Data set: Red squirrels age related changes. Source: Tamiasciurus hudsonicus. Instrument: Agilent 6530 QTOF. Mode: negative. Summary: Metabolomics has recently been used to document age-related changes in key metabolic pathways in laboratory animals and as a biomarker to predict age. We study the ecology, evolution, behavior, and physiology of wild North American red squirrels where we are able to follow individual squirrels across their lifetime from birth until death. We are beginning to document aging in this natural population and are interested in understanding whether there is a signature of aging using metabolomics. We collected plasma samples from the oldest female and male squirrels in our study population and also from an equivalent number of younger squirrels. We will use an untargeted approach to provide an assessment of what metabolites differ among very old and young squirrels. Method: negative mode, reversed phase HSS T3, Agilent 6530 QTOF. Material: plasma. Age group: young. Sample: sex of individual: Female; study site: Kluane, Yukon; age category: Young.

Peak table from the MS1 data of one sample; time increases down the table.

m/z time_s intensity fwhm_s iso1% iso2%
421.227 1481 4.7e3 6 26 12
814.532 1481 4.4e3 4 51 -
755.544 1481 3.5e3 4 66 -
98.939 1481 2.8e3 6 - -
961.767 1481 2.6e3 4 61 -
132.942 1481 2.5e3 8 - -
788.551 1481 2.2e3 5 - -
794.551 1481 2.2e3 5 63 68
789.549 1481 2.2e3 5 - -
180.972 1481 1.6e3 11 - -
850.566 1481 1.6e3 4 - -
991.756 1481 1.4e3 6 66 -
964.734 1481 1.1e3 4 - -
979.733 1481 1.1e3 5 67 -
885.558 1482 5.2e3 9 - -
798.603 1482 4.8e3 4 62 -
929.709 1482 4.6e3 5 70 -
803.549 1482 4.5e3 5 53 -
734.513 1482 4.3e3 3 59 -
886.549 1482 3.9e3 10 59 -
255.232 1482 3.5e3 4 - -
487.288 1482 3.3e3 4 - -
800.535 1482 3.3e3 5 67 -
715.547 1482 3.3e3 3 - -
714.515 1482 3.1e3 5 - -
751.542 1482 3.0e3 4 - -
891.525 1482 2.9e3 3 53 -
939.726 1482 2.7e3 4 73 39
323.220 1482 2.7e3 4 - -
981.736 1482 2.6e3 4 95 -
959.751 1482 2.6e3 4 72 -
148.928 1482 2.5e3 3 - -
875.532 1482 2.3e3 3 63 -
920.565 1482 2.2e3 6 - -
716.540 1482 2.1e3 6 - -
225.061 1482 2.1e3 5 - -
949.722 1482 2.0e3 5 78 74
543.282 1482 1.9e3 5 - -
975.746 1482 1.8e3 5 - -
657.473 1482 1.7e3 3 - -
918.559 1482 1.7e3 4 - -
888.514 1482 1.6e3 7 - -
717.543 1482 1.6e3 4 65 -
305.182 1482 1.5e3 4 - -
403.164 1482 1.5e3 4 - -
431.195 1482 1.5e3 5 - -
480.309 1482 1.5e3 4 - -
784.527 1482 1.5e3 5 66 -
337.205 1482 1.5e3 7 - -
182.898 1482 1.4e3 6 - -
377.273 1482 1.3e3 5 - -
943.703 1482 1.2e3 6 - -
953.723 1482 1.2e3 3 - -
805.568 1482 1.2e3 3 - -
293.178 1482 1.2e3 8 - -
965.723 1482 1.1e3 4 - -
465.305 1482 6.5e3 4 37 -
921.691 1482 4.9e3 4 62 63
929.704 1482 4.7e3 5 68 -
179.056 1482 4.1e3 5 - -
621.306 1482 3.6e3 4 23 -
771.525 1482 3.4e3 5 - -
945.697 1482 3.2e3 5 74 85
283.263 1482 2.9e3 4 - -
919.677 1482 2.8e3 4 79 -
339.200 1482 2.7e3 6 32 -
762.525 1482 2.7e3 5 - -
351.251 1482 2.6e3 5 - -
507.272 1482 2.2e3 5 37 -
180.899 1482 2.2e3 4 - -
478.299 1482 2.1e3 4 - -
836.551 1482 2.0e3 3 - -
477.303 1482 2.0e3 4 - -
691.535 1482 1.9e3 6 54 34
194.924 1482 1.7e3 5 - -
307.194 1482 1.6e3 5 - -
919.554 1482 1.6e3 4 - -
170.870 1482 1.4e3 4 - -
571.293 1482 1.4e3 4 - -
207.967 1482 1.3e3 5 - -
386.234 1482 1.3e3 5 - -
925.701 1482 1.3e3 3 - -
977.755 1482 1.3e3 5 82 -
889.541 1482 1.2e3 6 - -
971.719 1482 1.2e3 5 84 101
483.274 1483 5.3e3 5 35 -
832.541 1483 5.2e3 4 - -
110.976 1483 4.6e3 5 - -
826.558 1483 4.0e3 5 64 -
898.568 1483 2.8e3 13 - -
868.561 1483 2.7e3 5 58 91
877.551 1483 2.2e3 5 - -
822.539 1483 1.8e3 5 56 -
391.288 1483 1.7e3 7 - -
935.740 1483 1.7e3 4 - -
190.928 1483 1.6e3 6 - -
500.296 1483 1.6e3 4 - -
881.581 1483 1.3e3 3 - -
876.528 1483 1.2e3 9 - -
89.024 1483 1.2e3 5 - -
590.449 1483 1.1e3 4 - -
576.279 1483 1.1e3 5 - -
142.930 1483 1.1e3 6 - -
119.036 1483 6.9e3 6 - -
870.448 1483 4.8e3 3 - -
562.297 1483 4.0e3 5 37 -
760.530 1483 3.6e3 5 - -
906.600 1483 3.4e3 4 74 -
512.282 1483 3.0e3 6 51 -
221.946 1483 2.9e3 6 - -
872.451 1483 2.8e3 3 - -
566.248 1483 2.7e3 4 32 -
136.896 1483 2.3e3 6 - -
530.275 1483 2.1e3 4 53 -
602.449 1483 1.5e3 4 40 -
705.550 1483 1.5e3 6 57 -
362.236 1483 1.3e3 5 - -
591.455 1483 1.2e3 3 - -
837.567 1483 1.2e3 8 - -
504.252 1484 4.5e3 5 47 40
128.950 1484 3.1e3 6 - -
845.562 1484 2.7e3 12 - -
909.576 1484 2.6e3 3 - -
552.267 1484 2.2e3 6 41 44
518.290 1484 2.0e3 6 - -
118.924 1484 1.5e3 10 - -
489.293 1484 1.4e3 4 - -
211.918 1484 1.4e3 6 - -
787.552 1484 1.2e3 5 - -
690.511 1484 1.2e3 3 - -
618.525 1484 2.2e3 4 48 41
738.619 1484 2.0e3 4 57 -
851.620 1484 1.4e3 3 - -
509.288 1484 1.4e3 5 - -
433.218 1484 1.2e3 8 - -
846.549 1485 4.7e3 5 48 24
658.562 1485 1.7e3 3 46 -
844.564 1486 4.0e3 10 - -
786.564 1486 2.4e3 6 - -
159.947 1486 1.8e3 11 - -
922.581 1486 4.6e3 8 56 -
952.553 1487 1.9e3 4 48 32
874.537 1487 1.5e3 4 - -
586.498 1489 1.5e3 5 45 46
102.947 1489 1.4e3 4 - -
103.937 1489 1.1e3 21 - -
148.933 1489 1.1e3 3 - -
710.513 1489 2.4e3 4 52 -
218.954 1489 2.2e3 11 - -
887.552 1489 1.2e3 5 - -
820.550 1490 5.1e3 4 - -
857.554 1490 1.8e3 3 - -
965.553 1490 1.1e3 5 - -
880.579 1491 1.5e3 5 53 -
803.576 1491 1.4e3 4 - -
801.611 1491 5.0e3 5 - -
171.945 1491 1.3e3 13 - -
802.594 1492 3.4e3 4 - -
857.540 1492 2.3e3 8 - -
790.556 1493 4.3e3 5 54 -
780.554 1493 1.2e3 5 - -
518.291 1494 1.2e3 5 - -
515.290 1495 4.4e3 5 33 45
837.647 1495 3.1e3 4 - -
467.288 1495 2.0e3 4 - -
891.527 1495 1.9e3 7 - -
242.943 1495 1.2e3 37 - -
890.522 1495 2.0e3 8 - -
470.288 1495 1.7e3 4 49 -
757.707 1495 1.3e3 2 52 -
403.335 1496 2.2e3 3 23 30
554.290 1496 1.8e3 4 39 -
468.289 1496 1.2e3 4 - -
413.362 1496 1.1e3 5 - -
816.587 1496 2.0e3 8 - -
554.294 1496 1.8e3 5 38 -
934.535 1496 1.5e3 8 59 -
798.554 1496 1.4e3 6 - -
486.258 1496 1.3e3 4 - -
940.548 1497 3.2e3 6 56 21
862.549 1497 3.0e3 9 - -
864.539 1497 1.5e3 7 40 -
930.523 1497 1.1e3 4 48 50
802.564 1497 1.6e3 7 51 -
777.609 1498 2.3e3 5 - -
896.562 1498 1.2e3 6 - -
737.531 1498 3.8e3 5 - -
362.945 1498 2.7e3 7 37 -
827.622 1498 2.2e3 5 - -
906.585 1499 3.2e3 5 61 22
348.950 1499 1.7e3 4 - -
964.538 1499 1.3e3 5 65 -
868.564 1499 6.5e3 5 60 52
231.931 1499 2.9e3 18 - -
203.972 1499 2.0e3 8 - -
936.544 1499 1.9e3 4 60 55
171.944 1499 1.6e3 6 - -
173.958 1500 4.9e3 8 - -
163.898 1500 3.4e3 6 - -
362.948 1500 2.5e3 4 - -
